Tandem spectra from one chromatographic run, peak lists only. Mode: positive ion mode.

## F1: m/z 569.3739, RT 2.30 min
main peaks [20-100%] | 371.2300 371.2117 226.9522 457.2562 499.2856 515.2692 288.9255 385.3153 422.8329 411.2464 490.3335
other peaks [0-20%] | 552.5354 229.0049 233.9165

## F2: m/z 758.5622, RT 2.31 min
main peaks [20-100%] | 758.5720
other peaks [0-20%] | 496.3391 439.2263 504.2447 717.4410 226.9551 480.2418 478.3242 575.5058 325.2105

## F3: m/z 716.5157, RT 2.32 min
main peaks [20-100%] | 575.5032 576.5067 716.5226
other peaks [0-20%] | 603.5364 577.5093 306.2791 263.2367 337.2728 239.2382 313.2744 604.5353 575.5735 282.2786 576.5685

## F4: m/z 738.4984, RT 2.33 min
main peaks [20-100%] | 738.5029 575.5071
other peaks [0-20%] | 597.4833 576.5110 439.2220 226.9495 598.4944 433.2290 263.2395 415.2251 239.2385 599.4922 695.4745 598.5209

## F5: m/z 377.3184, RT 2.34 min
main peaks [20-100%] | 377.3201 253.1918 252.1860
other peaks [0-20%] | 251.1828 293.2260 225.1694 195.1216 237.1620 197.1356 199.1494 225.1995 209.1304 198.1284 293.2485

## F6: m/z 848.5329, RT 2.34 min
main peaks [20-100%] | 780.5477 597.4847 848.5399 781.5667 721.4657 575.5073 226.9523 598.4893 760.4851 722.4847
other peaks [0-20%] | 782.5556 576.5001 723.4882 721.5234

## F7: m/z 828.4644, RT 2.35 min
main peaks [20-100%] | 760.4843 828.4709 761.4818 761.5020
other peaks [0-20%] | 301.2098 504.2463 226.9501 439.2232 575.5135 763.4964 780.5620 761.4525 325.2108 575.4978

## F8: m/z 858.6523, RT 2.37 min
main peaks [20-100%] | 840.6512 858.6468 841.6570 226.9495 760.4785
other peaks [0-20%] | 780.5505 260.1078 788.5105 242.9249 842.6667 761.5085 480.2477 761.4769 792.5715

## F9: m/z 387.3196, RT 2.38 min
main peaks [20-100%] | 385.3005 385.1785 318.9290 276.9680 217.0044 210.0768 262.8950 314.2333 206.1262 207.8683 284.0854 358.8694 208.9667 262.8652

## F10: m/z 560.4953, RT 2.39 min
main peaks [20-100%] | 288.9202 226.9466 226.9566 200.9533 198.9567 288.9343 334.9259 463.8694 447.8444 289.9243 446.8132 219.1118 237.9065
other peaks [0-20%] | 417.8632

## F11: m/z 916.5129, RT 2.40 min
main peaks [20-100%] | 780.5473 226.9504 597.4745 721.4739 780.5940 916.5172 721.4996 781.5476 722.4890 575.5059 781.5740 226.9676 760.4862 848.5515

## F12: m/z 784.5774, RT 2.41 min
main peaks [20-100%] | 784.5870 782.5701
other peaks [0-20%] | 781.5491 226.9505 520.3350 576.5103 782.6584

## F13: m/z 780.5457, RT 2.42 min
main peaks [20-100%] | 780.5507 597.4813
other peaks [0-20%] | 575.5084 226.9558 502.3274 721.4708 721.4951 520.3376 598.4941 576.5034 575.5331 576.5287 598.4769 778.5961

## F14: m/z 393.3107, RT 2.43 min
main peaks [20-100%] | 393.3144 268.1837
other peaks [0-20%] | 253.1576 195.1240 269.1884 209.1335 267.1746 211.1122 254.1636 198.9574 215.1400 251.1779 224.1544 196.1260

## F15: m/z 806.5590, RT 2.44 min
main peaks [20-100%] | 623.4990 601.5106 601.5281 804.5437 804.5671 226.9515 415.2955 621.4891 624.4980 624.5245 465.2351
other peaks [0-20%] | 747.5024 602.5134 625.5158

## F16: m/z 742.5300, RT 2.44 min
main peaks [20-100%] | 601.5226 742.5399 742.5334 226.9537 575.5018 602.5184
other peaks [0-20%] | 216.9222 263.2399 576.5068 498.8987 308.2989 600.5139 599.5052 265.2555

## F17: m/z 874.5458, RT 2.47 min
main peaks [20-100%] | 806.5655 874.5527 226.9512 623.4976 748.4956 621.4776 747.4869 804.5698 624.5173 746.4899 807.5681 872.5823 872.6253
other peaks [0-20%] | 872.5464

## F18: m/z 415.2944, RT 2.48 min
main peaks [20-100%] | 415.2976 413.2642
other peaks [0-20%] | 378.3289 378.3149 377.3162 413.1657 388.7228 378.3574 314.9338 197.1342 284.1396 319.9878 223.1426 232.9553

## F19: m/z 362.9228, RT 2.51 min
main peaks [20-100%] | 226.9527
other peaks [0-20%] | 218.9821 345.1586 354.2387 295.9568 214.9864 302.9182 350.8929 252.1360 269.2021 197.9389 224.9688 226.7472 227.9058

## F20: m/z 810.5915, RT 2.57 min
main peaks [20-100%] | 810.6017 419.3279
other peaks [0-20%] | 226.9523 415.2972 808.5743 323.1980 416.3075 288.9229 379.3342 216.9239 413.2679 634.8373 284.9581 634.8547

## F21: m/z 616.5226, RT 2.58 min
main peaks [20-100%] | 616.5257 226.9492
other peaks [0-20%] | 288.9247 346.9277 384.9342 288.9150 404.9038 482.8534 265.1685 614.4971 220.9366 485.7723 371.9341 482.8069

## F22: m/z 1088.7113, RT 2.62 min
main peaks [20-100%] | 666.6404 667.6439
other peaks [0-20%] | 926.6705 668.6493 927.6777 1088.7245 666.7185 928.6652 667.7172 928.6835 300.2891 666.7714 666.7537

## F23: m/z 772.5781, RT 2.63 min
main peaks [20-100%] | 772.5851
other peaks [0-20%] | 226.9536 492.3497 510.3521 565.8547 698.7841 439.2271 244.9277 738.7736 770.5529 510.3329 451.3224 287.0888 511.3640

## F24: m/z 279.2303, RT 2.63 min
main peaks [20-100%] | 219.0583 201.0424 205.0113 201.0491 203.0041 201.0737 202.0495 250.1710
other peaks [0-20%] | 264.1097 232.2175 203.9977 220.0367 243.2225 208.8848

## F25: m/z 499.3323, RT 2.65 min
main peaks [20-100%] | 226.9509 467.3186 499.3354 481.3226 468.3099 482.3309 497.2694 283.1702 439.3201 497.3167
other peaks [0-20%] | 482.3477 198.9550 242.9449 362.8678

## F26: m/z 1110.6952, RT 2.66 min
main peaks [20-100%] | 445.0712 1110.7028 283.0164 688.6204 948.6570
other peaks [0-20%] | 949.6581 446.0713 226.9548 689.6285 768.5759 950.6513 950.6627 949.6976 706.6351

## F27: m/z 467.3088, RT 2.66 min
main peaks [20-100%] | 283.1766 262.9248 204.9203 449.3035 355.8963 220.9341 331.9198
other peaks [0-20%] | 226.9510 265.1560 348.1712 418.9731 400.8340 408.9567 465.3092

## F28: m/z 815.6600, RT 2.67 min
main peaks [20-100%] | 419.3250 420.3289 226.9521
other peaks [0-20%] | 631.5616 419.3770 421.3534 294.9359 226.9691 198.9555 424.8981 812.6398 417.3047 613.7403 289.9241

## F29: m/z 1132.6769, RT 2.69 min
main peaks [20-100%] | 1132.6896 226.9485
other peaks [0-20%] | 242.9216 589.2146 430.9036 737.6082 330.8440 303.8968 441.7779 1062.3262 1074.9117 239.0909 897.3835 578.8195

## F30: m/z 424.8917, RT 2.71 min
main peaks [20-100%] | 220.9360 239.1501 288.9243 288.9081
other peaks [0-20%] | 267.1715 355.8812 226.9455 331.9176 305.9320 226.9568 331.9369 280.9042 390.8626 329.1964

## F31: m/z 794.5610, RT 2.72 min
main peaks [20-100%] | 226.9501 794.5663 589.5164 611.5164 452.8554
other peaks [0-20%] | 611.4891 306.8904 216.9255 317.1913 612.5065 441.8871 194.9322 273.9477 213.1208

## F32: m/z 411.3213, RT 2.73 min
main peaks [20-100%] | 195.1200 274.9439 205.9614 328.9354 353.8441 263.1483 195.1041 240.1098 214.0201 229.9812 315.9506 361.7926 384.9442 282.9023

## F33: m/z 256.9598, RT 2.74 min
main peaks [20-100%] | 218.9829 210.9319 198.9330 200.1374 201.1218 211.0964 250.9342 209.1858 212.9420 223.1289 241.2141 247.9436 255.0956 199.0647

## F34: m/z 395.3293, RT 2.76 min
main peaks [20-100%] | 395.3338
other peaks [0-20%] | 195.1244 393.3217 393.2941 337.2855 337.2927 329.2419 377.3099 199.1467 198.9621 224.1499 199.1064 303.2276 377.3414

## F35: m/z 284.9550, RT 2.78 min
main peaks [20-100%] | 240.9836 214.9236 233.2287 237.2223 200.0530 195.1041 210.1256 226.8970 231.9097 241.1975 255.9618 196.9043 225.9710 204.0130

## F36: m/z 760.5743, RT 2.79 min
main peaks [20-100%] | 760.5806 758.5723
other peaks [0-20%] | 226.9504 267.9225 198.9543 234.9422 362.9234 442.8672 374.8287 498.3683 557.8520 582.8708 758.6519 216.9244

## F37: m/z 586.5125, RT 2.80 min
main peaks [20-100%] | 306.2778 324.2927 324.2764 226.9531 226.9576 288.9134 226.9500 246.9471
other peaks [0-20%] | 371.2195 307.2790 198.9566 314.9178 405.9372 325.2970

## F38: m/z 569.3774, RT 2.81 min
main peaks [20-100%] | 569.3749 371.2234 226.9494 362.9277
other peaks [0-20%] | 376.9153 295.9490 366.8854 288.9225 230.9772 326.9284 489.7965 481.7580 547.3326 430.9177

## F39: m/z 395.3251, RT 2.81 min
main peaks [20-100%] | 195.1220 395.3294
other peaks [0-20%] | 363.3141 232.8992 377.3087 220.9382 377.2092 198.9558 311.2311 356.2353 377.3801 326.9090 293.0042 206.9072

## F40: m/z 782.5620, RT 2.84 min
main peaks [20-100%] | 782.5688
other peaks [0-20%] | 226.9507 226.9650 262.9218 780.6123 739.4570 397.3455 304.8837 294.9163 460.9138 286.9871 373.9471 536.8116 288.9211

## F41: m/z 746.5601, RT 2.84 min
main peaks [20-100%] | 631.5680 632.5693 603.5363
other peaks [0-20%] | 744.5530 604.5364 633.5721 226.9586 744.5903 631.6434 746.5596 631.6271 632.6143 449.2979 226.9424

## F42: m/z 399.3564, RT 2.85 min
main peaks [20-100%] | 399.3590 381.3552 382.3506 231.1713 311.2683 227.1794 233.1909 311.2809 297.2575 273.2520 215.1812 226.9550
other peaks [0-20%] | 315.2911 203.1819

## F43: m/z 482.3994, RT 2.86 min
main peaks [20-100%] | 283.1779 226.9535 465.3806 482.4059 220.9352 317.8961 288.9182 278.8948 432.8640 339.9200
other peaks [0-20%] | 278.9153 433.7276 197.0697 314.9229

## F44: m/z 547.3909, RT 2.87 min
main peaks [20-100%] | 305.1408 323.1490
other peaks [0-20%] | 306.1402 305.1615 471.7959 489.7914 426.7934 307.1454 288.9277 362.9281 211.0197 451.3679 198.9557 336.8029

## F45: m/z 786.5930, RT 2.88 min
main peaks [20-100%] | 786.5998
other peaks [0-20%] | 784.5745 226.9530 783.5671 784.5499 242.9258 784.6520 502.3340 784.6244 401.9086 325.2156 272.9559 280.9452 331.9203

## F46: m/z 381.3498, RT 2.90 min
main peaks [20-100%] | 381.3509 379.3337 333.0484 195.1214 195.1312
other peaks [0-20%] | 251.0327 246.9385 256.9963 325.2908 196.9877 222.8640 241.1998 338.3367 286.9272

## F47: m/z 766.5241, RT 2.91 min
main peaks [20-100%] | 603.5347 226.9543 625.5103 625.5289 604.5471 626.5256 226.9741 724.4783 604.5184
other peaks [0-20%] | 281.9049 504.2513 575.4986 584.8732 462.8438

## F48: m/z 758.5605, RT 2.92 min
main peaks [20-100%] | 226.9591 267.9274 623.7742 411.8930 198.9579 556.8447 575.8909 443.2465 622.8382 635.7662 378.8977 430.9489 330.8790 430.2563

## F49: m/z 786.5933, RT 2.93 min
main peaks [20-100%] | 786.6020
other peaks [0-20%] | 524.3762 784.5787 226.9508 783.5688 603.5284 506.3622

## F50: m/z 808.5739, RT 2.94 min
main peaks [20-100%] | 808.5840 625.5163 603.5330
other peaks [0-20%] | 604.5400 749.5085 626.5095 626.5279 226.9517 750.5156 627.5235 805.5667 443.2524 263.2333 443.2588

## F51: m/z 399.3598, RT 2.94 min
main peaks [20-100%] | 381.3546 399.3609 339.3037 382.3545
other peaks [0-20%] | 365.3272 241.1985 211.1495 205.1551 199.1484 215.1806 231.1724 217.1941 380.3456 381.4116

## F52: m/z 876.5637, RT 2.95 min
main peaks [20-100%] | 808.5807 625.5175 876.5626 809.5922 749.5141 750.5032 603.5372 750.5115 226.9528 626.5197
other peaks [0-20%] | 808.6505 751.5184 810.5831 288.9126

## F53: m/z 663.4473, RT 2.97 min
main peaks [20-100%] | 663.4523 495.2724 439.2065 226.9489 198.9561 495.2940 551.3285 383.1539 440.2124 607.3973 383.1371 413.3376 199.1361 660.5096

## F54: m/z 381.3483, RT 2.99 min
main peaks [20-100%] | 381.3502 379.3375 195.1228 333.0421 199.1581 334.0457
other peaks [0-20%] | 238.8846 199.1486 322.9563 233.2281 246.9489 280.8805 244.9984 363.1886

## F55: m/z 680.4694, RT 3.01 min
main peaks [20-100%] | 663.4529 495.2685 496.2692 439.2038 551.3323 664.4656 607.3897
other peaks [0-20%] | 552.3339 383.1431 226.9523 497.2736 440.2266 665.4585 663.5082

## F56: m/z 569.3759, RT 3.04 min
main peaks [20-100%] | 569.3828 226.9511 371.2312 288.9231 265.2736 362.9289 371.2167
other peaks [0-20%] | 226.9822 200.9557 226.9724 362.8566 431.0048 372.2176 281.9254

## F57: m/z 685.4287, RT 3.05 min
main peaks [20-100%] | 685.4336 226.9506
other peaks [0-20%] | 242.9255 362.9229 368.8857 360.0332 359.0240 452.8365 460.8719 440.1979 414.9364 239.0954 262.9312 482.8608

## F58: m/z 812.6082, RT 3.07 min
main peaks [20-100%] | 812.6166
other peaks [0-20%] | 809.5878 226.9528 810.5952 626.5039 810.5695 626.5293 198.9567 604.5396 809.5508 362.9307 466.8288 242.9194 550.3774

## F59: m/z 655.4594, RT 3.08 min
main peaks [20-100%] | 655.4668
other peaks [0-20%] | 226.9518 384.9926 200.9503 518.8867 362.9215 450.8717 216.9289 467.8899 506.9118 313.0005 450.9127 638.2962 523.9725

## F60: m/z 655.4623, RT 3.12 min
main peaks [20-100%] | 655.4711
other peaks [0-20%] | 226.9525 579.8015 653.4704 331.9115 494.8536 292.9601 246.9411 581.2269 312.8834 626.8344 476.8764 390.9685 480.8621

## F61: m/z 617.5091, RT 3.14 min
main peaks [20-100%] | 226.9514 617.5016 523.8582 200.9547 502.9210 379.9255 272.9525 334.9339 489.8658
other peaks [0-20%] | 284.9093 345.9118 442.7792 220.9322 354.9290

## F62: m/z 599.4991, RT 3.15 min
main peaks [20-100%] | 226.9531 599.4991 288.9224 299.2612 226.9776 415.2528 242.9290 488.8702 398.8985 336.9277 409.2756 414.8067 256.9607 300.2583

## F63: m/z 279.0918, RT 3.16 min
main peaks [20-100%] | 279.0921 219.0608
other peaks [0-20%] | 201.0498 220.0413 201.0719 222.0555 255.9349 202.9975 205.0200 219.0433 215.0362 224.9620 251.1501 202.0477

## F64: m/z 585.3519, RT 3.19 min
main peaks [20-100%] | 226.9521 286.9264 198.9623 371.2270 585.3522 226.9677 262.9366 582.6058 472.8675 322.8910 362.9290 372.2277 364.8460 246.9422

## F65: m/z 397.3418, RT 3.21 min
main peaks [20-100%] | 329.2505 195.1218 196.1261 262.9243 330.9113 361.2259 282.9075 197.1256 270.9555 312.9646 198.9546 236.1884 382.0723 297.3094

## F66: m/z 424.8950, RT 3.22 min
main peaks [20-100%] | 288.9250 239.1538 220.9332 331.9316
other peaks [0-20%] | 331.9261 397.9323 286.9383 289.9248 208.8981 218.9202 380.8572 223.1495 200.9553 225.1847

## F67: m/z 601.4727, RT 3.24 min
main peaks [20-100%] | 226.9505 601.4773 398.8927 200.9527 262.9254 396.8770 284.9634 536.8591 466.8193 498.8299 502.8940
other peaks [0-20%] | 510.8105 567.4551 579.9839

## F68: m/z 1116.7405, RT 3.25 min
main peaks [20-100%] | 694.6711 695.6768
other peaks [0-20%] | 954.7011 696.6736 696.6805 694.7261 696.6666 1116.7567 226.9525 955.7039 694.8047 694.7715 956.7238 956.7002

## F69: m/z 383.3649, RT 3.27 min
main peaks [20-100%] | 338.3495 286.9226 244.9998 233.2248 198.9503 288.9240 334.0555 259.0151 243.2082 259.2393 351.2486 271.8659 324.9137 219.8687

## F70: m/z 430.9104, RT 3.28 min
main peaks [20-100%] | 226.9525
other peaks [0-20%] | 294.8844 413.3743 429.3645 322.8860 362.8605 222.9140 292.9387 364.9703 364.8943 244.8989 295.9543 314.8632 250.9391

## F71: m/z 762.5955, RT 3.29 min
main peaks [20-100%] | 762.6028
other peaks [0-20%] | 226.9530 599.5073 645.5831 198.9567 263.2376 288.9200 362.9230 759.5905 225.0509 335.2539 493.3485 624.0034 267.9251

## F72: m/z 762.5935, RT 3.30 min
main peaks [20-100%] | 762.6009
other peaks [0-20%] | 226.9518 288.9225 599.5054 599.5241 645.5751 492.3420 759.5681 467.0481 362.8670 510.3752 559.9546 300.8978 356.9046

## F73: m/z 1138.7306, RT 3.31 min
main peaks [20-100%] | 445.0731 1138.7424 226.9511 976.6821 446.0738 283.0193
other peaks [0-20%] | 977.6869 716.6440 717.6611 716.6667 283.0364 447.0802 716.7098 734.6749

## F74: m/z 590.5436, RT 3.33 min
main peaks [20-100%] | 590.5515 226.9506
other peaks [0-20%] | 226.9734 467.0527 256.9547 409.8509 304.9015 216.9255 364.8858 467.3444 316.9539 330.9875 384.8638 494.9647

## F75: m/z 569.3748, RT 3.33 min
main peaks [20-100%] | 569.3740 226.9505 550.5549
other peaks [0-20%] | 232.9076 304.9047 284.2994 226.9652 371.2406 551.5630 361.7955 385.0210 200.9503 550.5336 371.2136

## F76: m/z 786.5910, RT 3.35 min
main peaks [20-100%] | 784.5823 226.9551 783.5821 783.5687 579.5321
other peaks [0-20%] | 601.5216 725.5109 602.5154 242.9241 602.5298 580.5320 784.5164 311.2897 429.2295

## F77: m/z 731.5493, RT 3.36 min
main peaks [20-100%] | 731.5575 713.5475
other peaks [0-20%] | 226.9532 433.3125 714.5508 411.2865 715.5507 412.2938 434.3108 449.2999 713.6386 198.9577 220.9346 226.9339

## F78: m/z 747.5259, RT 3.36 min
main peaks [20-100%] | 226.9526 200.9514 362.9286
other peaks [0-20%] | 614.8165 220.9437 198.9544 267.9229 632.8622 281.9768 295.9329 600.5503 732.5820 745.5236 508.8677

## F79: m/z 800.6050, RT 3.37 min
main peaks [20-100%] | 800.6052 226.9499 288.9194 242.9292 198.9570
other peaks [0-20%] | 731.5438 284.9598 440.8662 460.9263 528.8554 538.3997 467.0444 468.8679 711.7830

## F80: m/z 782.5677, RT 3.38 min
main peaks [20-100%] | 782.5700 226.9524 579.5370 601.5121
other peaks [0-20%] | 242.9243 601.5062 580.5457 780.5541 253.2501 455.2483 216.9243 413.9010 490.8320 479.0101

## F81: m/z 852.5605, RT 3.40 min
main peaks [20-100%] | 226.9514 784.5884 579.5339 242.9258 852.5528 726.5079 785.5760
other peaks [0-20%] | 198.9600 785.5968 232.8987 466.8228 601.5143 418.8729 430.9181

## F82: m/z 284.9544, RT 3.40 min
main peaks [20-100%] | 258.9189 241.1523 223.0740 266.1915 242.0112 242.9385 213.1252 224.8862 231.9354 203.9321 254.2161 226.2173 207.0701 220.9232

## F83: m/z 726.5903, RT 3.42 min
main peaks [20-100%] | 269.1879 393.3159 226.9523 411.3264 375.3088 394.3202 287.1972 411.3416 329.2454 466.8285 393.3448 323.2382 249.1609 655.5382

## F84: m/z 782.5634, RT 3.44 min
main peaks [20-100%] | 782.5622 226.9502
other peaks [0-20%] | 601.5119 579.5200 579.5466 362.9246 200.9540 198.9518 253.2570 470.8830 246.9453 725.5316 227.9521 284.9556

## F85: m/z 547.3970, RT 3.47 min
main peaks [20-100%] | 305.1388 323.1523 226.9503 306.1406
other peaks [0-20%] | 305.1725 324.1498 211.0231 272.9372 354.9280 288.9197 479.2390 346.1677 232.9110 295.8948

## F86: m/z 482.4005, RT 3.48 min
main peaks [20-100%] | 283.1733 226.9534 288.9315
other peaks [0-20%] | 466.3797 348.8926 256.9739 331.9128 465.3866 284.1796 200.9525 312.8720 417.7864 445.0676 408.2017

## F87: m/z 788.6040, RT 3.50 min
main peaks [20-100%] | 786.5974 226.9543
other peaks [0-20%] | 267.9297 785.5883 786.6545 502.8509 786.5529 786.4809 256.9570 288.9178 242.9282 746.3138 237.0785 362.9348

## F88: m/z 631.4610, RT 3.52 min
main peaks [20-100%] | 226.9539 220.9379 288.9196 356.9241 294.9363 286.9929 504.8419 278.8932 362.9186 424.8878 225.0571 284.9582 426.8456
other peaks [0-20%] | 266.9224

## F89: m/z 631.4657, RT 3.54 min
main peaks [20-100%] | 631.4718 226.9519
other peaks [0-20%] | 242.9272 426.9207 220.9416 521.3002 494.8897 566.9921 424.9017 495.8895 294.9202 362.9156 393.8524 216.9233

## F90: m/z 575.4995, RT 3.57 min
main peaks [20-100%] | 226.9544 304.9151 575.5056 387.9015 487.9774 371.1593 284.9427 306.8983 254.9867 336.8217 318.7814
other peaks [0-20%] | 284.9557 436.9010 440.8232

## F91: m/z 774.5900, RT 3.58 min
main peaks [20-100%] | 659.6002 660.6017
other peaks [0-20%] | 226.9538 263.2389 661.6051 397.3693 774.5966 659.6710 659.6769 245.2245 660.6688 264.2401 477.3439 477.3247
